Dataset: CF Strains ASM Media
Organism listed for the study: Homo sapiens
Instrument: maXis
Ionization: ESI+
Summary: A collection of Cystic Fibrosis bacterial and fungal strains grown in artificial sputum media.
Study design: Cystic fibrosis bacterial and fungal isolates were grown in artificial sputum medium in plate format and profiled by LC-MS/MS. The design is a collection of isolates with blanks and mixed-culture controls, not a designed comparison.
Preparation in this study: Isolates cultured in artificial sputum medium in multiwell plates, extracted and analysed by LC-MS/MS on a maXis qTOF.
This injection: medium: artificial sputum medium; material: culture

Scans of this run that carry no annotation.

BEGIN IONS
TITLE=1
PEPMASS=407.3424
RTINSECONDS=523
407.343 100
184.073 29
264.266 21
121.064 8
280.303 8
279.940 8
405.721 8
196.095 7
125.002 7
178.112 7
384.157 7
229.138 6
182.083 6
405.323 6
183.085 6
300.114 6
326.863 5
176.059 5
265.284 5
196.055 5
195.946 5
319.878 5
END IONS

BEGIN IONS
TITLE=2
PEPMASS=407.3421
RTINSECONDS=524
407.341 100
182.084 35
184.071 28
125.000 27
264.268 12
86.097 11
195.091 11
271.111 10
104.904 9
121.985 9
111.024 9
265.184 9
323.816 9
165.028 8
338.271 8
405.377 8
109.105 8
209.110 8
349.194 7
88.026 7
110.104 7
197.097 7
END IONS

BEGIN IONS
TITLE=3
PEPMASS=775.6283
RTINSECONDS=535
184.073 100
185.076 16
717.449 11
633.577 11
367.355 11
109.103 9
575.493 9
143.088 9
195.004 9
772.512 9
368.353 9
393.293 9
149.097 8
328.328 8
604.538 8
493.052 8
93.071 8
385.270 8
213.157 8
125.131 7
597.487 7
628.510 7
END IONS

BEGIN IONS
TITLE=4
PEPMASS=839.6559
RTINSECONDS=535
184.074 100
782.565 34
577.513 26
579.534 25
185.073 21
778.609 21
580.534 19
276.982 18
723.490 17
602.521 14
326.274 13
780.666 13
655.622 12
178.120 12
186.085 12
265.245 12
565.546 12
517.229 11
783.583 11
437.287 11
644.640 11
836.709 11
END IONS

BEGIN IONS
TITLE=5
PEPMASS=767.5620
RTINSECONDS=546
623.505 100
395.276 79
184.072 69
627.534 49
624.502 40
396.276 32
628.539 26
625.514 20
313.275 18
133.103 18
393.234 15
131.085 14
624.565 13
79.056 13
629.557 12
185.075 12
133.119 11
146.981 10
91.056 10
95.085 10
164.009 10
385.266 10
END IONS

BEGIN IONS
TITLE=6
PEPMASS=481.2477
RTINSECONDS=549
481.247 100
254.283 31
227.051 17
256.299 17
109.099 15
141.076 15
479.303 15
140.150 14
426.192 14
81.067 14
100.908 13
345.981 13
268.294 13
425.179 12
235.046 12
97.098 11
230.249 11
444.319 11
109.084 11
125.106 10
181.085 10
275.086 10
END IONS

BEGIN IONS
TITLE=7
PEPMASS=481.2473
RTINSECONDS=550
481.247 100
125.093 22
425.179 20
230.183 17
354.305 16
259.285 15
125.109 15
347.217 14
214.122 14
258.274 13
282.313 13
326.299 13
240.240 12
95.085 12
165.087 12
204.172 12
227.251 12
259.200 12
339.379 12
95.047 12
421.286 12
289.330 12
END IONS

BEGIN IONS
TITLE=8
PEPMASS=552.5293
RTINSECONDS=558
264.271 100
411.382 33
550.627 24
282.285 23
265.273 20
278.289 20
252.267 18
389.338 13
412.380 13
470.363 12
273.121 12
173.016 12
283.292 11
209.159 11
508.547 11
412.060 10
332.748 10
381.401 10
89.061 10
236.245 10
261.179 10
411.181 10
END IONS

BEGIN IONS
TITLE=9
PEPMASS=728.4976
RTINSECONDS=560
184.072 100
337.273 6
175.130 4
185.081 3
590.540 3
591.554 3
233.171 3
728.503 3
666.477 3
685.442 3
117.091 3
215.143 3
157.102 2
316.284 2
366.262 2
662.445 2
141.864 2
169.191 2
87.044 2
227.201 2
589.563 2
457.020 2
END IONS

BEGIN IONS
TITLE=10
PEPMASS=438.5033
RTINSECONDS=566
438.501 100
239.156 16
225.165 11
119.082 9
299.277 9
158.068 9
270.303 8
175.116 8
195.059 8
141.084 7
336.259 7
368.346 7
436.302 7
202.166 7
298.307 7
326.287 7
191.016 7
298.276 6
382.150 6
228.239 6
392.206 6
178.064 6
END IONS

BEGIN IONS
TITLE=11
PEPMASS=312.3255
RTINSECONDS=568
312.325 100
104.055 13
88.080 12
124.081 12
163.113 12
230.138 11
153.057 10
127.057 9
268.305 9
296.307 8
254.133 8
256.270 8
310.299 7
114.962 6
END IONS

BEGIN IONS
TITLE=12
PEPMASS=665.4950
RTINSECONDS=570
665.494 100
264.269 35
252.265 20
663.610 18
662.459 18
282.279 14
203.111 14
522.505 14
110.102 14
89.061 13
265.313 13
391.313 12
121.106 12
313.269 12
118.091 12
243.290 12
139.056 11
265.287 11
662.593 11
292.296 11
598.269 11
244.138 11
END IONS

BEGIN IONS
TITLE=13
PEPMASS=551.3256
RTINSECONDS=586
551.325 100
264.266 39
265.277 20
120.093 15
177.111 14
145.099 14
122.103 14
298.348 14
81.073 13
107.084 13
177.066 13
254.289 13
86.103 12
152.146 12
478.332 12
549.573 12
495.305 12
127.015 11
256.254 11
506.565 11
307.284 11
182.162 11
END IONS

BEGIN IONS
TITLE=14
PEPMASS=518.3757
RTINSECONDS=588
361.194 100
417.256 55
305.130 40
362.198 38
418.259 24
515.356 15
473.308 13
270.317 12
249.065 11
306.133 10
159.079 10
321.213 9
507.295 9
149.019 9
171.099 9
405.296 9
287.312 8
459.348 8
181.098 8
461.365 8
515.313 8
114.066 8
END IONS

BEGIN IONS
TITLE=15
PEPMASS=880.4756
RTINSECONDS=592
305.982 100
880.474 39
306.985 25
191.129 20
292.204 20
256.968 19
495.292 19
385.928 18
146.983 17
217.110 17
149.131 17
578.535 17
285.996 17
379.361 16
311.301 16
322.011 16
569.324 15
156.990 15
184.074 15
268.002 15
810.577 15
691.264 14
END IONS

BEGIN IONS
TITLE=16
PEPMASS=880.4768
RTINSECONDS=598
305.979 100
880.472 43
306.977 31
184.076 23
283.998 14
429.255 14
753.611 14
546.529 14
611.468 13
781.537 13
255.154 12
303.985 12
267.269 12
268.006 12
290.979 12
331.038 12
578.535 12
715.322 12
780.553 12
825.632 11
144.843 11
704.528 11
END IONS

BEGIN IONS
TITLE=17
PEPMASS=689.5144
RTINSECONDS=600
689.515 100
686.450 30
184.073 27
687.508 14
591.554 13
167.070 13
605.555 12
679.446 12
239.092 11
311.315 11
285.005 11
687.458 10
177.116 10
341.202 10
351.214 10
460.396 10
567.381 10
239.236 10
413.311 10
687.136 10
535.323 9
145.090 9
END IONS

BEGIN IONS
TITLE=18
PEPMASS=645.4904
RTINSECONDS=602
645.492 100
264.274 19
643.524 16
522.604 14
642.601 13
371.232 12
126.055 11
157.123 11
354.343 10
189.169 10
643.391 10
219.206 9
500.432 9
206.091 9
209.101 9
415.257 9
337.244 9
459.233 9
319.228 8
464.127 8
280.258 8
163.146 8
END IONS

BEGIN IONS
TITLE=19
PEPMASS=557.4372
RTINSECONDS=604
557.437 100
457.285 16
555.523 10
555.568 10
263.261 9
87.044 9
555.840 9
394.773 8
469.311 8
212.238 8
298.271 8
195.134 8
297.245 8
295.155 8
264.272 8
282.272 8
251.066 7
499.268 7
116.092 7
252.267 7
499.330 7
432.242 7
END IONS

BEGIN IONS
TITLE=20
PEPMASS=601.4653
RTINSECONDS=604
601.462 100
133.089 28
118.082 21
163.151 20
263.158 19
149.131 18
599.344 18
352.090 17
277.177 17
574.282 17
386.206 16
297.300 16
599.640 16
100.110 16
179.066 16
311.287 15
542.462 15
598.629 14
419.265 13
599.446 13
309.288 13
431.974 13
END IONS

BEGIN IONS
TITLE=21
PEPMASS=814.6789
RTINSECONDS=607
184.074 100
264.268 19
282.281 15
265.272 10
117.090 10
617.597 10
184.103 9
634.608 8
616.603 8
175.137 7
185.077 7
252.275 5
85.893 5
233.176 4
173.050 4
313.206 4
811.577 4
97.102 4
125.001 4
618.628 4
206.140 4
447.286 4
END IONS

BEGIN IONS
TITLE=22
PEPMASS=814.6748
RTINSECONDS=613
184.073 100
264.269 24
617.597 18
252.266 16
634.617 9
206.140 9
175.129 9
810.622 9
616.600 8
265.263 7
282.272 7
618.605 6
812.611 5
280.126 5
370.369 5
104.111 5
157.102 5
291.206 5
797.683 5
185.078 5
186.126 5
389.172 4
END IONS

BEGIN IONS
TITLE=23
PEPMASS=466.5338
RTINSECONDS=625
466.535 100
271.320 9
464.429 8
228.237 6
347.291 5
408.311 5
423.345 5
320.323 5
242.280 5
353.740 5
463.168 5
184.074 5
133.101 4
163.993 4
353.236 4
151.099 4
238.216 4
395.341 4
149.019 4
279.133 4
283.261 4
463.463 4
END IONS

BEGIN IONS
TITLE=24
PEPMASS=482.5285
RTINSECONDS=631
482.527 100
480.511 61
480.547 52
254.284 25
256.260 23
464.524 22
258.279 21
230.244 11
465.518 11
255.275 10
251.907 10
336.360 9
282.318 9
259.283 8
298.349 7
255.234 7
115.079 7
352.369 7
414.338 7
195.134 7
366.768 6
226.249 6
END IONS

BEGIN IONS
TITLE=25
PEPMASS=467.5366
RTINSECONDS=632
467.538 100
242.291 49
322.339 35
465.359 29
262.153 24
196.930 23
464.736 23
326.307 21
183.167 19
214.249 18
243.284 18
269.180 18
443.347 18
133.064 18
267.113 17
132.103 17
464.299 17
227.261 17
241.270 17
332.289 17
189.163 15
281.298 15
END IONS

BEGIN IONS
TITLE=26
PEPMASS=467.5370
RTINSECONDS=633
467.537 100
322.346 24
326.303 23
243.743 12
391.194 12
97.100 12
327.316 12
180.975 11
270.277 11
280.301 11
254.251 11
448.418 11
213.235 11
243.281 11
277.207 10
407.496 10
465.297 10
465.359 10
311.038 10
95.087 10
113.096 10
438.368 10
END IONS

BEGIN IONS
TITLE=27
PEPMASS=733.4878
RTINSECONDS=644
184.074 100
157.122 32
615.499 21
177.116 20
215.160 15
590.556 15
616.495 14
185.073 14
733.487 12
293.218 11
235.173 10
618.519 10
264.187 9
730.507 9
115.075 9
514.393 9
678.803 9
617.515 9
272.179 8
206.140 8
619.529 8
693.413 8
END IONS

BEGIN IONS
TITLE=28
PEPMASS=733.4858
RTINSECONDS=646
184.073 100
615.496 41
206.136 13
616.495 13
132.101 10
589.528 10
733.488 10
731.586 9
174.995 9
312.189 9
115.077 8
157.119 8
179.212 8
216.156 8
617.515 8
730.494 8
177.119 8
371.277 8
706.752 8
139.147 8
264.181 7
140.961 7
END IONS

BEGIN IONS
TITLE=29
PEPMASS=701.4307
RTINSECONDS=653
701.431 100
184.075 51
264.271 18
520.509 5
279.266 5
502.499 5
641.512 4
185.078 4
646.380 4
698.960 4
223.171 3
265.313 3
127.147 3
160.063 3
351.352 3
550.347 3
631.773 3
174.152 3
310.327 3
86.094 3
339.288 3
633.538 3
END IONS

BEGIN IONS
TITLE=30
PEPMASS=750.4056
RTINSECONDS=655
709.380 100
711.381 59
710.383 55
748.486 27
184.069 20
615.482 19
606.552 18
712.383 16
750.413 15
605.548 13
96.094 13
121.099 13
254.146 13
589.492 13
613.486 12
603.415 12
258.158 11
341.191 11
386.303 11
142.127 11
710.471 10
730.566 10
END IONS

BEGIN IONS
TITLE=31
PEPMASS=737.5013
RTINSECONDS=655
184.074 100
735.444 49
599.503 32
164.008 22
735.531 14
597.478 13
120.963 12
672.552 12
105.071 12
133.087 11
565.328 11
600.493 11
679.454 10
721.247 10
329.171 10
734.472 10
370.229 10
382.329 10
573.515 9
589.226 9
184.123 9
733.487 9
END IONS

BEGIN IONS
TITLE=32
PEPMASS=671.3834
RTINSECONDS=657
671.380 100
458.415 15
669.324 14
599.480 12
429.273 11
624.052 11
363.213 11
307.222 11
444.692 11
283.269 10
350.227 10
607.450 10
178.133 9
240.116 9
87.042 9
312.294 9
338.362 9
445.128 9
668.477 9
669.435 9
597.244 9
604.440 9
END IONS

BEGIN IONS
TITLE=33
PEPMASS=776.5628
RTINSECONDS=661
776.567 100
264.185 81
157.124 75
184.073 66
159.137 60
175.138 53
645.538 50
206.137 47
273.184 45
661.382 45
617.520 45
131.036 44
721.482 44
592.401 43
596.448 42
111.093 41
429.301 40
493.326 40
759.753 40
176.073 39
235.159 39
291.207 39
END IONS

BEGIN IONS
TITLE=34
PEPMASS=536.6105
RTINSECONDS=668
536.609 100
282.279 92
299.302 33
283.280 26
281.293 24
493.556 23
284.296 22
534.563 20
520.569 18
270.320 18
256.266 17
303.027 15
311.313 14
138.131 14
318.802 13
133.854 12
254.314 11
136.863 11
422.238 11
161.116 10
254.287 10
300.314 10
END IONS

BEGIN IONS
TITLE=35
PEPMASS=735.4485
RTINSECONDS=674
184.073 100
735.453 50
733.524 27
616.496 26
497.283 20
186.108 19
113.096 18
117.090 17
359.273 17
667.463 17
186.078 17
140.984 17
185.082 16
597.488 16
615.496 16
120.968 15
147.072 15
733.436 15
608.675 14
159.139 14
693.016 14
732.668 14
END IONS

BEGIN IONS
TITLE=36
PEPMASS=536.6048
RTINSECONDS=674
282.277 100
536.610 46
281.298 25
283.282 24
299.306 21
284.293 18
264.268 14
265.265 12
310.309 11
254.124 10
510.367 10
492.549 9
281.793 9
199.022 8
282.325 8
242.287 8
294.251 8
296.320 8
533.564 8
97.104 7
99.114 7
266.289 7
END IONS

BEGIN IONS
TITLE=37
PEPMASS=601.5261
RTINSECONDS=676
601.520 100
115.075 72
338.344 46
317.193 44
165.128 40
364.184 40
315.160 38
360.211 38
326.195 38
460.712 38
233.181 37
563.373 37
427.367 36
470.280 36
403.442 35
563.453 34
544.570 33
598.478 33
280.842 32
558.528 32
371.239 31
558.430 30
END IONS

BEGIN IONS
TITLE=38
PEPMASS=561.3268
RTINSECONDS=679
559.379 100
559.514 85
561.327 71
515.317 28
516.328 21
311.312 20
310.318 17
210.149 14
175.040 13
183.057 13
302.028 13
559.610 13
279.067 13
162.999 12
334.189 12
268.304 12
284.296 12
279.090 11
333.720 11
338.037 11
135.005 11
259.165 11
END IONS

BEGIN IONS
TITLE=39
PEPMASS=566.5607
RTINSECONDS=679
282.276 100
264.268 85
310.315 84
284.291 63
283.280 57
282.312 37
265.270 25
324.360 22
181.104 21
355.013 20
327.339 20
342.191 20
227.198 19
313.290 19
509.366 19
563.312 19
530.546 18
300.283 18
521.624 18
96.082 17
255.123 17
328.341 17
END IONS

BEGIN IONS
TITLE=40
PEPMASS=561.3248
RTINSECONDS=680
559.521 100
561.325 94
559.381 64
515.324 23
459.285 21
284.191 18
282.285 17
114.996 17
290.211 15
155.106 15
552.093 15
396.094 14
284.292 13
557.618 13
415.222 13
310.352 12
195.101 12
242.287 12
283.150 12
502.258 12
183.062 11
276.232 11
END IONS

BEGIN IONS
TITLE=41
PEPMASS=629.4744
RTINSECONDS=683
629.473 100
317.208 24
559.600 14
575.335 13
627.556 12
207.996 12
577.435 12
336.314 12
184.053 12
373.246 10
351.266 10
343.309 10
275.795 10
319.232 10
357.072 9
374.272 9
277.217 9
564.010 9
218.160 9
237.123 9
401.002 9
519.456 9
END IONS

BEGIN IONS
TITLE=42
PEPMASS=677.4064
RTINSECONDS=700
677.408 100
674.640 23
197.013 19
309.281 18
517.550 18
168.078 18
329.203 18
495.314 18
158.966 17
311.070 16
474.307 16
378.220 16
495.260 16
211.165 15
339.182 15
321.146 15
95.083 14
264.233 14
616.577 14
675.623 14
173.128 14
598.483 14
END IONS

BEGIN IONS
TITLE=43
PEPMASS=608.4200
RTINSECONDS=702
608.419 100
605.399 15
200.120 10
139.077 10
319.211 9
138.141 8
175.140 8
506.315 8
216.929 7
221.147 7
492.553 7
284.301 7
147.007 7
177.143 7
563.534 7
534.946 7
543.134 7
87.050 6
202.854 6
308.292 6
605.634 6
285.302 6
END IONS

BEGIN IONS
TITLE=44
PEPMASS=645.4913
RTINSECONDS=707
608.419 100
609.433 11
284.153 9
474.293 9
645.494 9
431.342 8
643.060 8
216.926 8
608.611 8
117.090 7
328.925 7
642.586 7
576.498 7
262.169 7
501.233 7
317.200 7
418.988 7
627.344 7
527.295 6
606.093 6
191.140 6
313.205 6
END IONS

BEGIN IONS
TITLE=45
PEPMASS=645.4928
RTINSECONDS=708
608.417 100
577.492 26
576.491 21
643.393 12
643.571 12
643.504 12
387.930 11
427.305 10
642.487 10
645.491 10
133.087 9
422.258 9
282.286 9
610.619 9
628.589 8
179.140 8
595.326 8
601.951 8
579.505 8
626.493 8
333.847 8
399.169 8
END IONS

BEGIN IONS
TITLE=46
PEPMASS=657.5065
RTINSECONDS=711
657.503 100
377.261 23
461.357 17
229.144 16
490.711 15
107.084 14
319.264 14
475.164 14
305.162 14
323.344 14
321.238 13
404.260 13
239.107 13
269.242 13
579.199 13
643.363 13
355.301 12
347.250 12
611.351 12
295.155 12
375.239 12
654.564 12
END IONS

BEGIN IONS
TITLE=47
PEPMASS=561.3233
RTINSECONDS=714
561.321 100
559.378 35
515.315 22
294.148 16
215.167 13
319.047 13
329.243 13
469.026 13
338.347 13
261.249 12
282.280 12
558.539 12
516.320 11
90.975 11
494.567 11
284.294 10
257.159 9
264.281 9
299.308 9
469.164 9
559.516 9
454.728 8
END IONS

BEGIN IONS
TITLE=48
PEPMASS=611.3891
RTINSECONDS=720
609.338 100
261.173 17
563.563 16
609.663 16
200.140 14
531.266 14
565.563 13
86.103 13
550.661 13
522.529 13
571.400 12
319.236 12
169.044 11
609.265 11
439.260 11
609.501 11
569.373 11
609.604 11
439.123 10
607.637 10
546.512 10
319.211 10
END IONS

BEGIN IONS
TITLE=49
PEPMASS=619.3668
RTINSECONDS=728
619.366 100
617.413 19
309.113 17
216.926 16
96.049 15
111.118 15
516.326 15
558.021 15
130.155 15
326.307 15
490.302 15
250.254 15
176.068 15
573.416 15
182.082 14
311.310 14
616.738 14
243.278 13
285.298 13
617.588 13
375.199 13
401.341 13
END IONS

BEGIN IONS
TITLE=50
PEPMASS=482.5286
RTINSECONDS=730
482.527 100
480.546 57
464.516 31
254.283 31
258.274 16
465.526 16
259.278 14
151.033 13
280.203 12
199.156 12
471.388 12
211.040 12
96.082 11
226.260 11
311.192 11
260.864 11
325.380 11
268.040 10
479.411 10
243.291 10
135.097 9
230.245 9
END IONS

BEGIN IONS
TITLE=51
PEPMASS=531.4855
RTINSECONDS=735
531.485 100
528.541 14
429.292 14
167.090 14
337.310 13
266.282 11
503.162 11
296.916 10
509.343 10
378.223 10
198.867 9
369.094 9
482.965 9
529.553 8
529.433 8
413.271 7
377.177 7
485.301 7
483.332 7
279.007 7
488.511 7
216.923 6
END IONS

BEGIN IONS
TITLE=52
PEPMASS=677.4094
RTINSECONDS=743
677.414 100
264.271 17
369.348 16
148.939 13
82.941 11
229.138 11
226.157 10
395.390 10
675.643 10
280.304 9
435.290 9
635.447 9
201.015 9
360.216 9
216.932 9
495.267 9
352.356 9
378.279 9
252.274 8
370.398 8
419.270 8
471.183 8
END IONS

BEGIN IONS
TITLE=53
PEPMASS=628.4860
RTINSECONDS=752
560.502 100
561.503 46
626.454 17
355.068 11
117.961 10
177.113 10
599.408 10
313.261 9
158.961 9
235.162 9
480.491 9
560.572 9
180.099 8
626.508 8
626.653 8
264.278 8
342.297 8
543.564 8
625.320 8
321.334 8
563.586 8
245.229 7
END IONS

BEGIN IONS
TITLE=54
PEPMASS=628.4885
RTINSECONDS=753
560.499 100
561.507 98
562.510 18
90.976 12
297.290 11
313.233 11
359.096 10
393.802 10
574.854 10
95.089 10
282.319 10
327.198 9
353.236 9
626.325 9
157.125 8
315.192 8
295.111 8
388.961 8
335.098 8
626.578 8
501.403 8
288.949 7
END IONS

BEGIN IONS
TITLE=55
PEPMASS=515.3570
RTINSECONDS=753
515.356 100
256.261 21
181.948 18
513.358 16
337.822 15
257.268 15
119.089 14
283.296 14
512.570 14
328.187 14
433.297 14
469.324 13
209.812 13
513.519 13
201.085 13
353.255 13
363.809 13
283.262 12
123.116 12
457.395 12
467.324 12
512.444 12
END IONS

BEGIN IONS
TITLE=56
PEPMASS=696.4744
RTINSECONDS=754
560.501 100
561.505 60
640.494 18
239.049 14
118.095 13
646.625 13
562.512 13
310.327 12
675.277 12
480.688 11
527.995 10
83.933 10
692.619 10
100.075 10
639.495 9
692.363 9
694.623 9
210.914 9
222.121 9
645.528 9
646.938 9
674.064 9
END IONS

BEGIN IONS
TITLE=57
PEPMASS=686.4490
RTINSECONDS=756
560.499 100
561.507 62
562.518 21
132.987 17
262.176 16
145.071 15
684.577 15
165.159 14
318.218 14
319.204 13
229.150 13
399.237 13
564.824 12
117.104 12
554.310 12
233.173 12
317.199 12
264.272 11
514.354 10
683.537 10
475.282 10
418.367 10
END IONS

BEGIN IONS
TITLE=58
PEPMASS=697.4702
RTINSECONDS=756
560.500 100
561.502 48
694.632 13
560.599 13
562.510 12
695.658 12
585.186 11
131.034 11
658.482 10
160.097 10
564.550 10
117.093 10
168.979 10
658.446 10
313.301 10
177.993 9
222.151 9
512.103 9
347.247 9
491.329 8
694.446 8
311.298 8
END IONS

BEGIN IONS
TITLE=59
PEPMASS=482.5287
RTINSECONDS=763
482.530 100
480.548 60
282.310 31
254.282 19
228.231 18
480.511 17
268.268 13
464.526 13
258.280 12
287.315 12
240.267 12
296.348 12
459.863 11
331.870 11
380.434 11
310.348 11
83.093 11
255.069 11
286.309 11
248.026 10
366.410 10
376.320 10
END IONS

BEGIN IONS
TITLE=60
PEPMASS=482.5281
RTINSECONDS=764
482.527 100
480.552 50
254.282 29
464.519 27
226.255 22
227.260 15
174.809 15
230.249 14
477.802 13
257.264 12
288.783 12
438.297 12
282.304 11
480.212 11
341.216 11
380.434 11
96.928 10
282.333 10
366.969 10
177.042 9
256.257 9
283.326 9
END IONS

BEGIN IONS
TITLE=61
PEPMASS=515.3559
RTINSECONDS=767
515.353 100
513.342 27
256.271 18
241.285 15
512.499 14
283.258 14
314.829 13
513.504 13
423.272 13
353.232 11
124.115 11
165.128 11
228.227 10
475.169 10
319.136 10
455.221 10
264.016 9
336.806 9
431.136 9
261.172 9
513.403 9
411.273 8
END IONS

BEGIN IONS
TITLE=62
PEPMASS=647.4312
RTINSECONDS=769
264.269 100
252.268 29
282.280 21
630.622 12
647.439 10
602.619 10
633.641 9
284.292 9
349.343 9
643.595 8
265.268 8
213.087 8
262.188 8
372.351 8
101.055 8
250.147 8
308.257 8
264.302 8
186.125 7
598.415 7
292.299 7
390.370 7
END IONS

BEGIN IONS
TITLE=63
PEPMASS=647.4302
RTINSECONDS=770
264.268 100
647.425 18
282.278 18
252.268 11
265.288 10
211.202 10
223.132 8
514.123 7
96.082 7
81.066 6
246.838 6
245.045 6
123.116 6
630.625 6
98.982 6
368.387 5
523.605 5
292.299 5
612.049 5
629.671 5
608.572 5
615.634 5
END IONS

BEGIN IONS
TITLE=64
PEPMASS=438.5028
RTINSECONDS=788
438.502 100
284.291 11
322.115 9
384.360 9
270.313 8
132.987 8
337.193 8
352.672 7
155.081 7
370.998 5
END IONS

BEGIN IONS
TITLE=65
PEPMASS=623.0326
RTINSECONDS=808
623.030 100
540.006 95
477.978 61
415.964 44
478.987 43
519.986 42
351.959 36
424.254 33
449.294 32
475.989 31
197.038 30
558.134 28
395.705 28
354.929 26
558.016 26
272.327 25
307.072 25
310.993 25
394.990 25
393.967 24
468.403 23
326.856 23
END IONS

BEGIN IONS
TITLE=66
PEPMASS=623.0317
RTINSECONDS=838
540.005 100
623.033 74
558.017 65
477.986 32
455.986 29
351.953 27
393.965 21
331.953 19
395.954 17
180.903 16
415.974 16
478.988 16
106.082 15
151.099 15
396.025 15
270.882 15
413.980 15
587.552 15
224.741 14
245.935 14
341.349 14
330.882 13
END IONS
